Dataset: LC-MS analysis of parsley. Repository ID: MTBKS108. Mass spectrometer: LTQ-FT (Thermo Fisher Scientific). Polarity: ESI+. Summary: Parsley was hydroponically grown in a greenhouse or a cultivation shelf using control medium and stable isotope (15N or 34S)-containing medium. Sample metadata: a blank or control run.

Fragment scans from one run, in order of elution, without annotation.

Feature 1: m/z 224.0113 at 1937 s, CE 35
182.9919 = 999
207.1377 = 352
200.9013 = 146
206.1989 = 123
208.1056 = 95
153.0995 = 51

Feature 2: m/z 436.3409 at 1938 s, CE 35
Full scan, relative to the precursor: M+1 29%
392.1679 = 999
391.4728 = 681
418.9973 = 237
401.7406 = 192
419.7544 = 170
355.8787 = 118
400.0199 = 100
149.0807 = 82
310.2224 = 80
279.3447 = 57
226.1895 = 55
149.9911 = 53
180.8347 = 47
397.0622 = 46
183.9966 = 40

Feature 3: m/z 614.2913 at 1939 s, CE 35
595.9962 = 999
567.5849 = 581
568.3804 = 481
597.8763 = 426
559.5425 = 355
586.8585 = 318
572.6017 = 285
577.7477 = 268
611.7288 = 131
323.3828 = 126
549.9520 = 123
596.7847 = 116
575.0421 = 88
570.7701 = 84
576.6942 = 79
560.8882 = 77
519.8660 = 73
242.1668 = 62
569.5318 = 57
337.8889 = 40

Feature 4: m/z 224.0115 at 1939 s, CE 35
182.9593 = 999
207.0751 = 320
153.1214 = 153
208.0755 = 152
200.8977 = 104
194.9474 = 90
196.0926 = 68
205.2419 = 68
206.1444 = 64

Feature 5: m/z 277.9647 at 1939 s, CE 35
235.1371 = 999
237.0475 = 502
236.2985 = 294
259.9626 = 192

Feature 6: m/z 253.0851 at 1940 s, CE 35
235.0411 = 999
151.0858 = 642
225.1417 = 254
211.8819 = 251
174.8948 = 198
207.1188 = 191
177.0058 = 181
217.0033 = 180
197.1879 = 158
185.0007 = 118
189.0702 = 107
210.8654 = 90
193.1589 = 85
194.9627 = 83
206.2033 = 58
232.7522 = 56
224.0431 = 53
238.1329 = 50
103.0063 = 48
229.8510 = 47
179.2258 = 45
168.9708 = 43
152.1857 = 42
235.9985 = 42
127.8524 = 42

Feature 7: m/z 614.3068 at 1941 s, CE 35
567.8985 = 999
596.0446 = 929
572.6302 = 891
591.5746 = 796
575.5694 = 693
570.8243 = 584
596.8954 = 489
461.4025 = 460
585.7855 = 366
569.9885 = 356
551.3841 = 292
573.3694 = 267
569.1291 = 241
527.2739 = 239
501.3937 = 230
587.7689 = 226
528.8795 = 119
444.0637 = 113

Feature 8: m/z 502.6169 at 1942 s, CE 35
484.2242 = 999
455.7213 = 622
460.8784 = 476
415.2637 = 361
479.1065 = 317
485.2581 = 314
466.9170 = 258
375.2221 = 237
490.0568 = 236
390.1314 = 232
342.2023 = 183
390.7950 = 176
471.9178 = 106
379.3149 = 85
427.3745 = 55
493.9846 = 50

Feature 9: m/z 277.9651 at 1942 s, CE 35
235.1077 = 999
236.9517 = 583
236.2568 = 205
260.1421 = 121
259.3228 = 82
269.0233 = 66

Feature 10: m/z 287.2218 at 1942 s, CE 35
245.9716 = 999
269.1211 = 503
224.8875 = 144
199.1618 = 124
263.8006 = 110
259.0826 = 79
162.9829 = 73
271.0681 = 71
215.2314 = 70
222.9567 = 64
240.9968 = 64
244.1560 = 61
183.0405 = 58
241.9472 = 54
273.2882 = 53
259.8599 = 52
174.9190 = 45
181.0551 = 43
251.0534 = 40

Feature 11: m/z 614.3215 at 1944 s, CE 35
567.9356 = 999
596.2947 = 905
595.5127 = 723
586.8331 = 666
601.8787 = 521
600.8238 = 430
489.1014 = 400
586.0103 = 359
576.2352 = 303
573.0371 = 290
478.2087 = 172
596.9354 = 147
539.7357 = 146
570.8824 = 138
559.4591 = 84
567.1687 = 46

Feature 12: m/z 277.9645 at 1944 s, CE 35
235.1118 = 999
236.9834 = 686
236.1722 = 281
254.7789 = 90
261.2176 = 88
260.0428 = 70
231.1740 = 46
192.8806 = 45
259.0505 = 45

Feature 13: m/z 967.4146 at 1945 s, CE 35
661.4050 = 999
948.5332 = 407
920.6704 = 332
916.4148 = 211
931.8632 = 203

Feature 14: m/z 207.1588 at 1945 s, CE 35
151.0251 = 999
132.9991 = 444
89.0348 = 152
145.0777 = 150
189.1780 = 107
165.9516 = 49
107.0194 = 41

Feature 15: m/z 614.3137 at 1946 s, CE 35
589.0021 = 999
596.3135 = 798
577.7811 = 591
597.1758 = 440
572.6879 = 392
580.8130 = 375
568.2257 = 368
555.7469 = 330
569.8396 = 326
483.7095 = 259
285.3340 = 250
550.3092 = 195
571.0165 = 182
583.4600 = 164
499.7254 = 129

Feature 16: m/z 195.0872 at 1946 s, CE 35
138.0373 = 999
89.0567 = 153
132.9822 = 150
177.0135 = 108
151.0320 = 74

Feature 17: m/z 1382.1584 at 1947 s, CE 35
1363.7144 = 999

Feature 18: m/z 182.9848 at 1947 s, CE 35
141.9389 = 999

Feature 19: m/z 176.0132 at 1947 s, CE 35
157.9341 = 999
134.8637 = 989
147.9980 = 131
152.9927 = 93
130.0164 = 81
158.8731 = 57
133.1315 = 52
117.9770 = 42

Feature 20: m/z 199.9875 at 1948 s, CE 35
158.9357 = 999

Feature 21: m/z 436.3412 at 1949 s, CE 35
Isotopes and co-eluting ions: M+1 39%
391.1438 = 999
149.0047 = 68

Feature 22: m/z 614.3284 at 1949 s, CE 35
567.9758 = 999
573.0417 = 826
554.6540 = 649
515.9326 = 450
577.8023 = 382
604.1387 = 381
476.7804 = 374
596.2004 = 246
592.9908 = 238
232.7336 = 208
261.1889 = 205
287.8357 = 167
583.2037 = 136
287.1303 = 117
578.8331 = 74
419.0776 = 74

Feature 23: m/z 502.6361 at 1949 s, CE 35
484.3136 = 999
428.8377 = 692
464.6881 = 447
485.2364 = 352
414.9506 = 317
330.2390 = 251
220.9911 = 228
211.0608 = 211
477.0197 = 198
438.7129 = 192
467.1801 = 174
457.4883 = 145
461.4534 = 102
455.0562 = 98
491.5139 = 91
448.8941 = 82
345.1846 = 78
368.0611 = 61

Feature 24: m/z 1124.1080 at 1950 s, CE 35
879.0099 = 999
892.0355 = 430
767.3396 = 380
1086.4133 = 270
1069.6294 = 199
1026.8097 = 172
992.2793 = 138
883.4116 = 99
1106.4794 = 56
948.3760 = 52

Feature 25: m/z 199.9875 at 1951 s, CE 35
158.9395 = 999

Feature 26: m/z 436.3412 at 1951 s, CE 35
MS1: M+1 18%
391.1502 = 999
390.4508 = 158
407.7869 = 58

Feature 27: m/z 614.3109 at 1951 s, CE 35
595.9018 = 999
572.9459 = 567
605.4476 = 543
567.5784 = 347
590.2706 = 301
587.4498 = 273
555.7753 = 220
448.1186 = 179
598.9471 = 172
249.1214 = 161
476.0477 = 151
520.9398 = 137
594.8143 = 136
570.7766 = 127
306.3263 = 93
588.8505 = 93
456.8419 = 92
596.7243 = 86
389.1467 = 77

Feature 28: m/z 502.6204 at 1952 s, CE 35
458.8161 = 999
456.2716 = 864
474.2409 = 697
484.0015 = 672
484.8828 = 546
476.5787 = 460
430.8994 = 456
440.3024 = 448
485.7050 = 418
367.3046 = 405
478.7649 = 388
439.4808 = 351
443.0852 = 336
460.9401 = 294
407.0977 = 287
428.0315 = 285
417.7141 = 284
224.9334 = 279
459.9519 = 277
279.1880 = 225
377.1613 = 144
498.6935 = 138
244.0179 = 135
448.0204 = 110
482.8659 = 101

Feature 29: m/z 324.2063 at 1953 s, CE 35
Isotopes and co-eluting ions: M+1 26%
268.1649 = 999

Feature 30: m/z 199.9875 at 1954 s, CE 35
158.9161 = 999

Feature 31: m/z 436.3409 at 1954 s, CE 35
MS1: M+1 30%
391.0818 = 999
395.1016 = 64
417.9763 = 58
389.7899 = 55

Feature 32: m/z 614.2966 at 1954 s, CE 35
597.6884 = 999
572.9300 = 964
585.8008 = 933
596.6087 = 881
567.9816 = 722
514.6562 = 719
595.8935 = 594
579.4595 = 450
539.1893 = 425
587.5429 = 300
570.1772 = 279
526.0021 = 261
588.6956 = 258
387.2913 = 231
546.7097 = 225
570.9822 = 196
371.0612 = 169
225.1156 = 156
581.5461 = 153
572.1224 = 134
464.4398 = 106
495.3325 = 106
271.0712 = 106
528.7748 = 100
533.7824 = 97
463.2534 = 56

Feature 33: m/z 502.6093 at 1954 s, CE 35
485.3242 = 999
458.7590 = 582
483.5656 = 518
467.0679 = 494
453.1385 = 412
461.8177 = 381
364.3643 = 287
460.5551 = 277
484.4842 = 242
443.0263 = 114
457.2945 = 96
405.4120 = 95
388.6843 = 92
287.2195 = 84
357.0727 = 82
456.3067 = 77
360.0020 = 73
465.7365 = 71
414.8306 = 68
481.3683 = 68
474.7727 = 53
390.4211 = 43

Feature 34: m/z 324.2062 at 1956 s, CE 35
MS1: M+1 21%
268.1558 = 999

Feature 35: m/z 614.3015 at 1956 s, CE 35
596.1667 = 999
530.7397 = 403
562.8420 = 285
568.0308 = 268
459.1444 = 161
588.7968 = 154
586.8299 = 115
504.1251 = 115
544.8660 = 114
596.9329 = 67
584.9152 = 63
568.6974 = 41

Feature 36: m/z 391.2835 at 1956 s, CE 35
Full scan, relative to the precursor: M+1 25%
149.1061 = 999
150.0199 = 247
373.9031 = 188
278.9817 = 159
167.0047 = 89
167.9594 = 85
347.1325 = 76
350.9207 = 72
375.1090 = 66
339.0038 = 56
261.0800 = 54
370.6873 = 47

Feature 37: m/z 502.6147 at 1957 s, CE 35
485.1765 = 999
465.9569 = 247
478.8860 = 218
480.4597 = 196
338.9160 = 181
415.2524 = 167
443.1502 = 137
376.2404 = 135
438.2730 = 133
358.2100 = 126
456.3885 = 125
483.0609 = 122
311.2386 = 119
399.0841 = 91
427.8624 = 65
490.9331 = 63

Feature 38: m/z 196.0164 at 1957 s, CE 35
137.9948 = 999
154.8761 = 631
139.0358 = 116
89.0538 = 82
151.9622 = 73
177.1680 = 58
133.0017 = 52
178.0875 = 48
150.9719 = 46
110.0213 = 45

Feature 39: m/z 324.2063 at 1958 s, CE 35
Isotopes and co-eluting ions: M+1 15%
268.1521 = 999

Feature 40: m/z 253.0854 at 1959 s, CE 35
151.0490 = 999
235.1774 = 826
225.2267 = 541
175.0046 = 313
211.8960 = 287
176.9748 = 251
195.2351 = 227
207.0413 = 219
102.9068 = 207
197.0482 = 205
231.8631 = 178
132.9199 = 166
193.0119 = 136
238.1709 = 124
108.9539 = 112
217.1148 = 110
98.9665 = 102
154.8544 = 99
211.2270 = 90
106.9909 = 85
183.0522 = 83
94.9598 = 83
185.0737 = 76
229.2222 = 74
128.8553 = 70
141.1021 = 70
168.9536 = 66
178.1236 = 62

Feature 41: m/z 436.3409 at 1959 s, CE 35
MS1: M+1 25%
391.9779 = 999
390.7685 = 342
395.6872 = 238
419.4070 = 126
333.3424 = 89
401.4237 = 79
377.3865 = 63
359.2185 = 49
314.7860 = 46

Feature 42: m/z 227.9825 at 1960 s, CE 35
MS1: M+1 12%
186.9317 = 999

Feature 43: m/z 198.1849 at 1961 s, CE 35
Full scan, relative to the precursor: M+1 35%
83.0340 = 999
97.0475 = 997
156.8390 = 970
106.9900 = 664
121.0725 = 588
69.0569 = 465
81.0385 = 449
93.0064 = 411
94.9899 = 372
100.0129 = 357
180.1341 = 357
128.1301 = 291
110.9619 = 247
78.9421 = 244
125.0553 = 234
85.9841 = 211
114.0944 = 206
135.0723 = 191
71.0101 = 172
72.0806 = 167
66.9907 = 135
163.0881 = 120
108.9503 = 96
139.1091 = 94
96.0061 = 90
142.1630 = 82
110.0612 = 53
138.0992 = 51

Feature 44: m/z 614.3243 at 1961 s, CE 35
595.9499 = 999
595.2001 = 744
544.0380 = 587
571.0792 = 516
567.7505 = 504
577.9216 = 317
572.2422 = 300
569.6667 = 244
494.0253 = 243
573.5103 = 214
606.3492 = 213
596.8549 = 204
593.4156 = 201
501.3718 = 189
242.8682 = 171
444.8336 = 165
568.3521 = 165
555.7863 = 156
585.8750 = 156
590.1354 = 136
402.7109 = 122
267.0686 = 79
587.0475 = 57

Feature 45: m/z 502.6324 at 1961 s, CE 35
485.1684 = 999
461.8524 = 255
474.9575 = 244
459.1169 = 209
340.1381 = 205
446.8371 = 140
332.9740 = 135
342.8010 = 103
478.9279 = 92
456.9351 = 71
286.2061 = 60
403.1240 = 56
444.7969 = 52
422.9815 = 46

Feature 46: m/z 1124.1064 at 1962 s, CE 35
892.1442 = 999
992.0769 = 478
667.0117 = 405
880.1235 = 320
1105.4116 = 281
890.2485 = 192
768.4906 = 150
991.2860 = 139
877.9678 = 121
891.3315 = 111
879.3386 = 54

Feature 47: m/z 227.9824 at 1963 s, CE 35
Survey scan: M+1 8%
186.8800 = 999

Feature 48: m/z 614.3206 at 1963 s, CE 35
570.8425 = 999
595.7254 = 823
581.8499 = 724
330.1660 = 377
584.1223 = 374
459.3576 = 332
606.3069 = 328
596.9228 = 315
564.9493 = 216
567.8890 = 199
568.7247 = 138
575.4901 = 131
497.5206 = 130
590.0353 = 113
521.3231 = 82
331.6747 = 70

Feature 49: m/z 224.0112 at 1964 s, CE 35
182.9834 = 999
207.0639 = 255
208.1480 = 110
206.0621 = 84
200.9685 = 83
152.9910 = 83
180.0541 = 43

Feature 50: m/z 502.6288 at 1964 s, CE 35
484.1393 = 999
347.6634 = 445
485.0045 = 425
475.0728 = 262
467.0489 = 251
493.3313 = 239
494.0918 = 140
418.7379 = 135
433.4248 = 126
441.8561 = 126
459.3101 = 110
389.0456 = 92
468.0382 = 77
203.0677 = 77
376.9278 = 67
430.0211 = 61
460.8866 = 46

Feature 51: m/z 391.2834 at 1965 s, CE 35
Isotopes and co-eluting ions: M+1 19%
148.9399 = 999
150.0342 = 296
375.2203 = 221
167.0172 = 141
280.0777 = 135
350.8925 = 108
278.9304 = 104
302.7006 = 99
372.4181 = 93
373.9834 = 92
168.0157 = 68
311.0755 = 65
334.2292 = 60
348.0561 = 58
368.8376 = 52
367.1477 = 51
329.3306 = 50
370.2863 = 47
